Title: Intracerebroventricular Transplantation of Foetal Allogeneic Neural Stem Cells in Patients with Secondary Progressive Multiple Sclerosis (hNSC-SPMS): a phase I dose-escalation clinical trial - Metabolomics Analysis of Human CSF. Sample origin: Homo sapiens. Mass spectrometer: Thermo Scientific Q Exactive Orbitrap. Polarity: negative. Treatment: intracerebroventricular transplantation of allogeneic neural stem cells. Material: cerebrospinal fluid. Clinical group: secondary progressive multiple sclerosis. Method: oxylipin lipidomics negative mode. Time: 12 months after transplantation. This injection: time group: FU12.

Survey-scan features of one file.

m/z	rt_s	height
225.0075	73	2.5e5
226.0068	73	3.8e4
138.9060	73	2.7e4
175.9589	73	2.3e4
178.9932	73	2.3e4
339.9198	73	5.7e4
274.9865	73	2.5e4
197.0427	74	6.6e4
187.0139	74	4.6e4
241.0693	74	3.6e4
446.0854	74	2.4e4
181.0977	74	7.8e4
178.0505	74	3.3e4
261.9146	74	2.7e4
125.0710	74	2.1e5
118.0498	74	6.1e4
114.9351	74	5.1e4
241.1195	74	4.2e4
128.0706	74	3.0e4
153.1025	75	7.3e4
229.8742	75	3.6e4
297.9012	75	3.6e4
194.9239	75	2.4e4
151.0868	75	5.6e4
224.0316	75	4.9e4
186.9290	75	3.6e4
223.1087	75	2.6e4
359.1255	75	2.2e4
511.1168	76	2.4e4
134.9870	76	2.7e4
345.8721	76	2.3e4
209.1293	76	2.9e4
165.0187	76	2.5e4
146.9225	77	6.6e4
163.8462	77	3.1e4
122.0713	77	2.4e4
159.8779	78	2.6e4
129.8661	78	2.6e4
192.1138	78	4.1e4
196.8847	78	2.5e4
233.9467	79	6.9e4
299.0444	79	2.5e4
131.0703	79	1.3e5
187.9412	80	2.6e4
660.0010	80	2.5e4
114.0742	81	2.4e4
152.8941	81	2.7e4
221.8423	81	2.4e4
303.9892	82	6.9e4
215.8684	82	3.9e4
258.9789	82	2.7e4
112.9980	82	2.6e4
175.9588	82	2.5e4
275.1518	82	2.3e4
218.9471	82	2.3e4
144.9424	82	2.2e4
189.0076	82	2.9e4
206.9724	82	5.7e4
197.9020	82	5.1e4
225.8973	82	5.0e4
596.0107	82	3.5e4
161.8491	82	2.9e4
502.8474	82	2.5e4
209.8335	83	2.8e4
223.1199	83	2.6e4
138.9059	83	2.4e4
179.9357	83	1.3e5
157.0974	83	3.6e4
218.0239	83	3.4e4
180.9234	83	2.3e4
254.0008	83	2.3e4
132.9224	84	6.2e4
170.0816	84	2.3e4
146.9224	84	6.2e4
586.9824	84	2.8e4
217.8656	84	2.6e4
297.8276	84	2.3e4
150.9820	84	5.0e4
176.9979	84	3.0e4
232.9758	84	2.3e4
212.9158	84	2.3e4
178.9772	85	2.1e5
152.9777	85	6.4e4
257.9139	85	4.0e4
248.1407	85	3.4e4
204.9931	85	2.9e4
139.0867	85	2.6e4
281.9685	85	2.6e4
213.1242	85	2.5e4
150.9147	85	2.3e4
190.9279	86	2.6e5
154.0865	86	6.0e4
181.8969	86	5.0e4
150.0552	86	3.6e4
598.0081	86	2.7e4
163.9406	86	2.5e4
257.1761	86	2.5e4
180.1137	86	2.4e4
283.9300	86	2.3e4
105.9346	86	2.2e4
